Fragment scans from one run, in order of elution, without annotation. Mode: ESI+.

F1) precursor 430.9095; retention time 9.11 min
strong (>30%): 90.9810 226.9542
medium (5-30%): 145.1061 158.9664 165.0746 182.8869 184.8926 191.9137 202.9810 216.9409 228.9532 229.1488 263.1644 320.8665 362.7216 363.7719 428.3056 429.3196 429.3509

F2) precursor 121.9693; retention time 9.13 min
strong (>30%): 121.9698
medium (5-30%): 121.0559 122.0628 122.0981

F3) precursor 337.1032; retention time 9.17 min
strong (>30%): 337.1033
medium (5-30%): 137.1340 169.0397 203.0518 255.2790 321.3282
weak (<5%): 152.0095

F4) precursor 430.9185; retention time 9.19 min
strong (>30%): 90.9841 158.9678 226.9552
medium (5-30%): 108.9884 135.0144 176.1514 184.8934 191.0239 202.8992 203.0375 222.9762 242.8555 245.1386 252.8578 252.8794 297.1425 305.0206 342.7684 362.9361 366.8900 414.2960 429.3152

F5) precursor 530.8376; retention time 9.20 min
strong (>30%): 158.9680 226.9538
medium (5-30%): 90.9820 159.9801 184.8895 189.0399 190.9050 191.9034 200.9560 254.9831 264.0973 283.9305 317.1035 317.2072 328.8812 352.8121 364.9929 380.8896 397.0095 421.8328 432.3809 463.1590

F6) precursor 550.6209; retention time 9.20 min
strong (>30%): 80.9523 184.8947 213.9796 242.8527 243.9433 252.8824 276.9561 285.8126 298.3461 368.7996 382.9253 482.9950 490.2047
medium (5-30%): 170.0685 174.1469 181.0255 190.9065 269.2477 358.0015 363.7984 394.0661 466.6741

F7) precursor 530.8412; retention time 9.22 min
strong (>30%): 226.9531
medium (5-30%): 90.9809 135.0080 158.9671 160.9696 162.9070 181.1224 186.8915 188.9121 188.9808 191.9094 209.9190 210.9099 227.9595 392.7788 394.8781 486.9580 492.5729 505.8165
weak (<5%): 256.8997 353.2857 362.1237

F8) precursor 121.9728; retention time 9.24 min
strong (>30%): 79.0488 118.9765

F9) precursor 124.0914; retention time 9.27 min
strong (>30%): 124.0903
weak (<5%): 83.0589

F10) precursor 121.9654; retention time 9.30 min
strong (>30%): 80.9368

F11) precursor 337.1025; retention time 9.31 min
strong (>30%): 337.1040
medium (5-30%): 200.9491 335.2142
weak (<5%): 132.9942 152.0096 190.8988 227.2229 268.9629 270.0031

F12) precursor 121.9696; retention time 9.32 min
strong (>30%): 121.9703
medium (5-30%): 82.0710

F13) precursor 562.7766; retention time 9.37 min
strong (>30%): 90.9820 158.9654 226.9520 559.5182
medium (5-30%): 87.9799 97.1059 101.0771 159.9749 174.9546 182.8977 227.9579 264.2750 284.8127 310.3484 326.9396 330.8813 362.9254 394.9702 430.9130 544.4991 559.3950 560.5110

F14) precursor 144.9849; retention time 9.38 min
strong (>30%): 121.9695
medium (5-30%): 123.9677 131.9653 144.9870
weak (<5%): 116.9761 117.9848 122.9469 122.9738 132.9691 133.9643

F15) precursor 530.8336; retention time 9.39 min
strong (>30%): 226.9509
medium (5-30%): 90.9825 158.9688 191.9072 200.9561 359.2462 362.9373 365.8832 465.2288 529.2141
weak (<5%): 148.9433 201.8732 209.9135 227.9621 233.0298 326.9369 392.9735 394.8970 396.8821 419.9799 435.3053 451.9664

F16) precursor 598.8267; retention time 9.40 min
strong (>30%): 158.9673 226.9543
medium (5-30%): 90.9799 140.0717 225.0679 226.9224 227.9454 252.8784 265.9604 284.8112 294.9389 295.9919 324.9088 336.9272 340.0075 358.9179 362.8928 362.9303 363.0323 383.9614 404.9408 545.2709

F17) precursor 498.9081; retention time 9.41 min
strong (>30%): 226.9521
medium (5-30%): 90.9819 158.9671 162.9113 202.9751 226.9187 227.9536 250.8628 250.8875 260.9529 284.8173 302.8184 319.1355 329.2575 344.1542 362.9377 424.1413 454.7940 495.5801 496.3352 496.5800 496.8387

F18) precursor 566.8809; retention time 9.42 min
strong (>30%): 158.9667 226.9537 310.3127
medium (5-30%): 90.9802 132.9947 147.0051 159.9675 184.8868 208.9134 262.9385 282.2458 282.2798 291.9933 311.7631 332.8456 342.8056 362.9240 401.3015 430.9068 499.3950 563.4767 564.4156

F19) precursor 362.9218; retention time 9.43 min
strong (>30%): 90.9824 158.9680 226.9549
weak (<5%): 80.9564 89.0663 107.9755 141.9879 158.9392 208.9125 220.0446 227.9560 250.7603 256.0248 294.9471 294.9865 295.0817 317.1445 321.2367 342.9775 361.1480 361.2125

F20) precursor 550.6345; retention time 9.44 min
strong (>30%): 550.6318
medium (5-30%): 158.9668 216.9237 226.9530 296.3345 298.3440
weak (<5%): 90.9830 106.9714 164.0823 165.1159 218.9236 243.9453 250.2589 292.8512 315.2060 325.0404 332.0074 342.7749 345.2430 445.0318 482.9986 548.5243

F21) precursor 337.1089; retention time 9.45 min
strong (>30%): 337.1057
medium (5-30%): 184.8979 203.0568 208.9137 224.0237 269.0805 296.2938
weak (<5%): 132.9862 162.9077 200.9578 257.1065 294.1587 335.2203 335.2943

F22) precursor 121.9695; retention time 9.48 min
strong (>30%): 121.9706
medium (5-30%): 121.0782 122.0634 122.0801 122.0957

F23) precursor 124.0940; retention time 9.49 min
strong (>30%): 124.0912
weak (<5%): 83.0681

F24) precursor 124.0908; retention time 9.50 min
strong (>30%): 124.0910
weak (<5%): 83.0660 84.0764 116.0298 116.9793

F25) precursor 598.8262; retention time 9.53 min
strong (>30%): 90.9821 158.9672 226.9526 294.9407 362.9316
medium (5-30%): 132.0065 140.0691 184.1046 184.8913 227.0030 298.8232 321.9226 396.8889 404.9054 420.7847 430.9117 431.9243 461.1813 464.9223 481.1120 554.9867 596.9006

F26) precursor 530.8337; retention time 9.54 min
strong (>30%): 90.9810 226.9537
medium (5-30%): 135.0141 158.9645 226.9059 362.9428 462.8523 528.9752
weak (<5%): 147.9925 158.9120 159.9703 182.9034 185.8867 208.9046 216.9295 227.9584 248.9929 257.0385 258.9109 318.9612 460.9183 483.9222

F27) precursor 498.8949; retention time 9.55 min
strong (>30%): 158.9673 226.9531
medium (5-30%): 90.9802 101.0727 140.0668 198.1504 200.9452 202.9077 285.7944 289.9544 294.9396 345.3067 362.9225 365.0104 372.1751 409.1045 435.0288 454.9794 461.0283 496.5752 496.8411 497.3012

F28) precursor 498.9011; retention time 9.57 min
strong (>30%): 158.9703 226.9545
medium (5-30%): 90.9842 101.0752 158.8982 184.8871 227.9592 230.9757 275.9197 361.8651 362.9308 496.5760
weak (<5%): 189.0547 267.1196 294.9384 320.8678 325.1674 331.1442 495.5262 495.5701 496.3013 496.8202

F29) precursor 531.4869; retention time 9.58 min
strong (>30%): 226.9535 531.4863
medium (5-30%): 90.9826 158.9677 191.9083
weak (<5%): 135.0031 160.9805 200.9533 227.9399 253.0559 255.0640 294.9356 295.1060 295.8979 326.8967 336.9359 450.2757 482.9585 488.9507 489.8238 529.3346 529.4201

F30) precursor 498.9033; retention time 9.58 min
strong (>30%): 158.9680 226.9525 362.9264
medium (5-30%): 90.9816 177.0158 228.9558 283.1237 301.9001 326.8848 365.0244 388.8563 457.2829 495.5644 495.8342
weak (<5%): 184.8921 258.8854 347.7831 434.0013 495.2445 496.0511 496.5784 497.1611

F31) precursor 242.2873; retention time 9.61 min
strong (>30%): 242.2873
medium (5-30%): 97.0578 181.0648
weak (<5%): 197.9926 201.1022 239.7655

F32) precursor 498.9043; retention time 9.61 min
strong (>30%): 158.9672 226.9550
medium (5-30%): 90.9816 107.9688 114.0992 147.0135 176.9780 184.8882 209.9172 227.9584 265.2403 290.9741 294.9443 333.3404 362.9232 384.4422 419.1511 430.9114 455.3346 457.0674 496.2448 497.3997

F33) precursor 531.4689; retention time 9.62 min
strong (>30%): 158.9663 226.9516
medium (5-30%): 90.9829 210.9192 227.9538 362.9290
weak (<5%): 156.9844 158.9279 165.0110 180.9620 184.8952 186.8936 216.9265 226.8472 256.9615 258.9772 378.9385 378.9722 390.1063 462.9924 465.2250 489.8050

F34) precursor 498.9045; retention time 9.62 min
strong (>30%): 90.9811 226.9541
medium (5-30%): 80.9547 91.9848 120.9940 158.9700 159.9628 165.9228 184.8875 202.1279 228.9599 242.2775 243.9502 252.8786 294.8667 294.9407 297.1081 298.8631 362.9319 445.2398 495.4869 496.5660

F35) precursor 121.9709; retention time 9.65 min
strong (>30%): 121.9701
medium (5-30%): 94.0671

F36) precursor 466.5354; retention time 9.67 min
strong (>30%): 466.5362
medium (5-30%): 90.9812 158.9679 159.9690 175.0271 226.9518 227.9772 228.9461 289.9098 300.0865 420.9404 442.1924 464.3280 465.0139
weak (<5%): 195.1083 215.0639 229.0093 231.0642 252.8733 286.9886 298.9836 387.1646

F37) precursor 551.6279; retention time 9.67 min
strong (>30%): 551.6315
medium (5-30%): 80.9423 90.9815 158.9634 211.0371 216.9265 226.9524 296.3293 298.3487 316.8643 536.9893
weak (<5%): 107.9699 111.1238 203.0759 208.0467 218.9231 281.2480 380.9272 413.3415 414.9825 421.2681 460.3612

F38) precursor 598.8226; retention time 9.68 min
strong (>30%): 158.9644 226.9533
medium (5-30%): 90.9821 200.9532 259.8930 293.1725 294.9360 362.9233 362.9569 394.8886 408.9619 430.9135 442.9946 596.5918
weak (<5%): 83.0901 156.9470 169.0298 228.9622 309.0685 328.9971 362.8712 387.8915

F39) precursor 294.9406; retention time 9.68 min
strong (>30%): 90.9815 158.9651 226.9535
medium (5-30%): 168.0412 227.9539
weak (<5%): 148.0879 159.9667 160.9735 164.1408 172.0891 176.9763 184.2113 223.1219 226.0846 230.0457 237.1134 247.9648 293.1308 293.2213

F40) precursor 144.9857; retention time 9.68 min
strong (>30%): 121.9701 144.9853
medium (5-30%): 131.9665
weak (<5%): 85.0436 85.9417 86.0625 98.9543 116.9766 117.9502 117.9903 121.9065 122.9711 123.9672 132.9719

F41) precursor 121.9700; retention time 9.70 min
strong (>30%): 121.9685
medium (5-30%): 121.0779 121.0912 122.0734 122.1000

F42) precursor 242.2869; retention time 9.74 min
strong (>30%): 242.2862
medium (5-30%): 107.9726
weak (<5%): 111.1228 202.9935

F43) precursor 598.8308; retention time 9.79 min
strong (>30%): 90.9824 226.9540
medium (5-30%): 158.9365 158.9668 190.9035 216.9256 228.9568 294.9406 362.9266 363.9306 371.1653 395.7793 419.0501 430.9136 483.8230 596.5952
weak (<5%): 167.7992 192.9038 223.0995 252.8783 325.1345 595.9202

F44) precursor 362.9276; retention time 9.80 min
strong (>30%): 90.9816 158.9671 226.9517
medium (5-30%): 361.1400
weak (<5%): 90.9388 107.9695 200.9056 227.9614 228.9542 229.0098 251.0617 293.0943 294.0740 322.9808 323.2038

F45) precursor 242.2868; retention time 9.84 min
strong (>30%): 242.2881
medium (5-30%): 85.1069
weak (<5%): 90.9825

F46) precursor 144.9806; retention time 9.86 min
strong (>30%): 121.9701
medium (5-30%): 123.9688 131.9655
weak (<5%): 103.9657 116.9780 121.9137 121.9435 122.9682

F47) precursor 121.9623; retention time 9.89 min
strong (>30%): 121.9702
medium (5-30%): 120.9937
weak (<5%): 122.0803 122.1000

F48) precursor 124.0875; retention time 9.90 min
strong (>30%): 124.0910
weak (<5%): 83.0649 116.9758 122.0957

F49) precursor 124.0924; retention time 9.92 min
strong (>30%): 124.0909
weak (<5%): 83.0632 84.0845 91.9535 107.0740

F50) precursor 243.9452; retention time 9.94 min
strong (>30%): 242.2841
medium (5-30%): 85.1005 90.9822 106.9520 107.9687 133.9715 135.0556 150.1089 187.0129 233.8965
weak (<5%): 203.0881 222.9429

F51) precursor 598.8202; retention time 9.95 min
strong (>30%): 158.9660 226.9528
medium (5-30%): 90.9796 91.0145 161.0206 227.9564 294.9387 362.9208 369.9427 430.9137
weak (<5%): 200.9543 210.9107 225.8922 310.9776 329.2375 335.9750 364.9500 392.8767 461.2041 466.9708 481.9546 554.9618

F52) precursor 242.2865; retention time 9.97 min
strong (>30%): 242.2874
medium (5-30%): 85.1072 107.9747 175.0335
weak (<5%): 148.0810 211.8887

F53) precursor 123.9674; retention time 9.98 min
strong (>30%): 123.9679
medium (5-30%): 83.0656

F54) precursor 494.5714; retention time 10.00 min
strong (>30%): 158.9680 494.5683
medium (5-30%): 90.9815 190.9021 226.9565 253.0272 259.1346 326.8796 357.2061
weak (<5%): 122.9858 132.0567 242.9615 290.9882 328.8600 336.8181 359.9927 362.9280 405.3500 410.9989 432.9371 453.2869 491.5492

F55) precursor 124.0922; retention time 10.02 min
strong (>30%): 124.0912
weak (<5%): 82.0692 83.0661 97.0849 116.9758

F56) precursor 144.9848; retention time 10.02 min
strong (>30%): 121.9702
medium (5-30%): 123.9689 131.9660 144.9851
weak (<5%): 117.9879 119.9782 122.9732

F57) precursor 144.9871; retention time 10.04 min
strong (>30%): 121.9697 144.9851
medium (5-30%): 131.9638
weak (<5%): 122.9715 123.9695 133.9637

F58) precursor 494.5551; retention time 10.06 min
strong (>30%): 90.9810 158.9668 226.9556
medium (5-30%): 84.0933 132.9884 153.9922 184.8951 223.9878 244.8258 288.9567 320.8635 357.2039 358.9534 362.9224 398.9392 407.0310 425.1596 433.3177 453.0268 455.3104 491.8250 492.9839

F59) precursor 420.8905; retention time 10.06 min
strong (>30%): 80.9505 90.9808 158.9720 216.9216 217.0820 226.9450
medium (5-30%): 184.9772 189.0169 218.9238 228.9556 252.9534 286.9891 316.8494 321.1496 354.9843 356.9416 381.2052 418.3845 418.9626 419.1511 419.2697 419.3186

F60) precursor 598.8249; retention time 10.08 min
strong (>30%): 90.9810 226.9530 362.9298
medium (5-30%): 95.0149 158.9680 163.0047 294.9426 296.8660 325.0005 336.9271 352.8198 362.8758 392.9861 394.8864 395.3210 430.9138 464.9894 595.7307 596.6009
weak (<5%): 311.3130 329.3281 552.4387

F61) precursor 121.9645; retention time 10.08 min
strong (>30%): 80.9481 98.9558 108.9524

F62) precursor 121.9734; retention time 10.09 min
strong (>30%): 121.9702
weak (<5%): 100.9547

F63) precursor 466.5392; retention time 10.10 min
strong (>30%): 466.5330
medium (5-30%): 90.9794 91.9846 158.9710 160.9789 200.9643 208.8999 228.9542 352.7654 400.9975
weak (<5%): 106.9698 215.0503 232.9051 252.8806 296.9855 298.8618 298.9734 301.9058 341.1347 396.2154 400.9462 453.3037

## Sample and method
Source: Homo sapiens
Mass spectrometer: impact
This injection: clinical group: healthy; material: feces; time: day 0; method: C18 reverse phase, ESI positive, Maxis Impact HD; extract: ethanol-water (9:1)
Data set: Malawi Legume Study
Tags: Stool, metabolomics
